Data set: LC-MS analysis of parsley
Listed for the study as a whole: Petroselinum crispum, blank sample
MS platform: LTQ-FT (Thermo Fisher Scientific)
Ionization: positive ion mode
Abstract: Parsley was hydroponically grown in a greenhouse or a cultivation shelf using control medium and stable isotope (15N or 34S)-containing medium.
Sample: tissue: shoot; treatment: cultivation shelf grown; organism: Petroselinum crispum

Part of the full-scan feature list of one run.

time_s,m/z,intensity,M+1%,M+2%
4963,395.2191,1.3e5,25,-
4963,251.2005,6.9e4,-,-
4963,411.1931,5.0e4,23,-
4963,798.3785,3.7e4,60,-
4965,767.4496,1.0e5,44,20
4965,691.1062,5.8e4,-,-
4965,745.4674,5.2e4,50,-
4965,371.2215,5.0e4,27,13
4967,552.8866,5.8e4,-,-
4967,502.6265,4.1e4,-,-
4968,614.3003,4.1e4,-,-
4968,691.0839,3.6e4,-,-
4970,952.5918,7.7e4,63,19
4979,355.2269,6.3e4,-,-
4982,614.3481,4.0e4,-,-
4988,614.3308,4.1e4,-,-
5004,614.3285,4.3e4,-,-
5004,552.8940,3.8e4,-,-
5008,433.2583,1.1e5,26,-
5008,450.2850,7.0e4,27,-
5008,455.2404,6.9e4,23,-
5008,614.3381,4.6e4,-,-
5010,471.2143,1.4e5,24,7
5010,552.8812,3.8e4,-,-
5014,886.5443,9.3e4,60,21
5018,552.9035,4.2e4,-,-
5020,907.5790,1.0e5,48,14
5022,454.2840,4.4e4,27,-
5028,614.3058,3.9e4,-,-
5042,522.2825,7.5e4,24,-
5051,565.1470,4.4e4,32,-
5055,714.4426,8.2e4,37,10
5055,719.3981,5.3e4,37,11
5055,517.3522,5.2e4,37,-
5057,679.4052,7.2e4,38,9
5057,735.3711,5.3e4,36,-
5086,327.2713,3.8e4,-,-
5145,248.2007,9.5e4,-,-
5145,233.0444,5.3e4,-,-
5147,534.3637,4.2e4,29,-
5153,552.8652,4.5e4,-,-
5153,691.0882,4.2e4,-,-
5157,614.2771,4.2e4,-,-
5159,614.3064,5.2e4,-,-
5159,552.8747,4.1e4,-,-
5166,480.3082,9.2e4,25,-
5172,327.2713,3.9e4,-,-
5184,658.4077,6.0e4,35,-
5208,614.3274,6.1e4,-,-
5208,552.8967,4.5e4,-,-
5212,496.3396,4.3e4,-,-
5214,695.2032,1.3e5,91,-
5214,552.8643,5.9e4,-,-
5214,1120.6141,4.8e4,-,-
5216,614.3066,7.7e4,-,-
5216,750.2042,5.9e4,-,-
5216,1124.1133,4.6e4,-,-
5216,1127.6343,4.2e4,-,-
5216,1122.3607,4.2e4,-,-
5216,453.6134,3.9e4,38,-
5216,789.8190,3.9e4,-,-
5218,568.1448,7.7e4,60,-
5218,911.3695,7.5e4,58,14
5218,691.0958,7.0e4,-,-
5218,244.0588,6.7e4,-,-
5218,552.8797,6.1e4,-,-
5218,562.0729,5.5e4,-,-
5218,552.8708,5.5e4,-,-
5218,677.0204,5.1e4,-,-
5218,1382.1407,4.5e4,-,-
5218,673.2221,4.4e4,-,-
5218,748.6439,4.4e4,-,-
5218,481.1348,4.2e4,-,-
5218,847.0652,4.1e4,-,-
5220,614.3173,6.1e4,-,-
5220,552.8866,5.3e4,-,-
5224,502.6142,3.9e4,-,-
5226,691.1073,5.3e4,-,-
5232,327.2712,3.9e4,-,-
5258,327.2713,4.2e4,-,-
5275,557.4566,5.1e4,43,-
5292,546.3189,7.8e4,32,6
5298,733.5188,3.7e4,62,17
5300,614.3167,3.8e4,-,-
5329,679.3454,1.4e5,31,6
5329,663.3716,9.9e4,40,10
5329,605.3685,4.4e4,35,-
5331,658.4161,1.3e5,33,-
5333,623.3788,8.6e4,35,-
5333,327.2713,5.0e4,23,-
5342,506.3243,5.3e4,29,-
5348,614.3202,3.7e4,-,-
5360,808.6255,5.6e4,49,-
5362,614.3337,4.8e4,-,-
5362,552.9068,4.4e4,-,-
5362,691.1231,4.0e4,-,-
5364,825.3699,1.3e5,51,14
5364,496.3292,9.0e4,-,-
5366,534.2959,4.0e4,26,-
5378,614.3073,4.3e4,-,-
5394,614.3227,3.7e4,-,-
5396,614.3137,4.0e4,-,-
5419,373.1776,5.6e4,27,-
5436,614.3100,4.0e4,-,-
5440,658.4079,4.3e4,-,-
5442,726.4422,1.4e5,38,9
5442,747.3719,9.7e4,43,7
5442,691.4056,6.6e4,43,-
5442,731.3977,6.3e4,38,8
5442,614.3004,3.6e4,-,-
5444,327.2714,5.4e4,-,-
5465,295.2267,4.4e4,13,-
5469,277.2162,4.6e4,25,-
5471,614.3161,4.0e4,-,-
5481,909.4617,4.2e4,-,-
5486,327.2713,5.5e4,-,-
5488,888.5321,7.6e4,48,15
5488,853.4954,6.7e4,44,9
5490,679.3458,5.9e4,35,-
5496,658.4162,7.7e4,35,-
5498,651.4257,4.1e4,-,-
5498,617.4203,3.7e4,-,-
5500,565.4042,4.1e4,33,-
5500,614.3203,4.0e4,-,-
5504,634.4081,6.5e4,34,-
5504,614.3318,3.9e4,-,-
5504,377.1020,3.8e4,26,-
5521,684.4321,1.0e5,43,-
5521,705.3613,9.0e4,38,7
5521,689.3876,6.3e4,46,11
5542,614.3034,4.0e4,-,-
5550,614.3141,3.8e4,-,-
5561,614.3256,4.4e4,-,-
5566,1071.5681,4.7e4,201,-
5574,552.8709,3.9e4,-,-
5580,614.3264,4.6e4,-,-
5580,552.8938,4.2e4,-,-
5583,691.1175,3.7e4,-,-
5588,523.3588,6.4e4,-,-
5590,614.3482,4.1e4,-,-
5590,614.3355,3.8e4,-,-
5601,614.3180,4.0e4,-,-
5609,327.2714,6.2e4,-,-
5623,614.3275,4.1e4,-,-
5625,827.3851,8.0e4,44,12
5625,327.2714,5.8e4,-,-
5632,620.4349,4.7e4,-,-
5634,657.4128,4.0e4,-,-
5634,651.4257,3.9e4,45,-
5636,614.3041,4.2e4,-,-
5636,565.4042,4.0e4,56,-
5636,552.8754,3.8e4,-,-
5638,601.4255,1.0e5,38,-
5638,691.0929,3.9e4,-,-
5640,635.4308,1.1e5,45,-
5642,614.2841,4.4e4,-,-
5642,691.0678,3.7e4,-,-
5644,614.2923,5.1e4,-,-
5652,327.2714,6.0e4,-,-
5654,614.2814,4.6e4,-,-
5654,552.8553,3.9e4,-,-
5656,421.2010,4.5e4,31,-
5656,684.4322,3.8e4,52,-
5662,552.8672,4.4e4,-,-
5667,796.5216,3.9e4,47,13
5673,614.3240,4.5e4,-,-
5675,691.1047,3.9e4,-,-
5679,646.4036,9.5e4,-,-
5680,327.2714,6.4e4,18,-
5680,515.1106,6.1e4,35,-
5680,614.3174,4.4e4,-,-
5680,552.8865,3.8e4,-,-
5682,477.1546,9.2e4,31,-
5682,704.4374,4.0e4,37,-
5686,704.4067,9.9e4,-,-
5686,614.2940,4.8e4,-,-
5686,552.8664,4.1e4,-,-
5688,664.4141,1.4e5,-,-
5690,700.4543,7.4e4,-,-
5690,698.4237,5.5e4,37,11
5696,691.0959,3.9e4,-,-
5698,614.3087,4.6e4,-,-
5698,552.8799,4.3e4,-,-
5704,327.2714,6.6e4,22,-
5714,635.4310,8.3e4,40,-
5714,673.3868,3.7e4,-,-
5716,614.2915,5.0e4,-,-
5716,552.8620,4.4e4,-,-
5724,409.1775,1.3e5,22,7
5724,763.4184,9.1e4,47,13
5724,691.0848,4.6e4,-,-
5726,531.3682,8.1e4,40,-
5726,513.3577,6.2e4,29,-
5726,614.3008,5.8e4,-,-
5728,715.4033,6.9e4,40,12
5728,552.8751,4.9e4,-,-
5728,691.0911,4.9e4,-,-
5728,287.0914,4.9e4,18,-
5728,675.4106,4.0e4,-,-
5742,614.2946,4.9e4,-,-
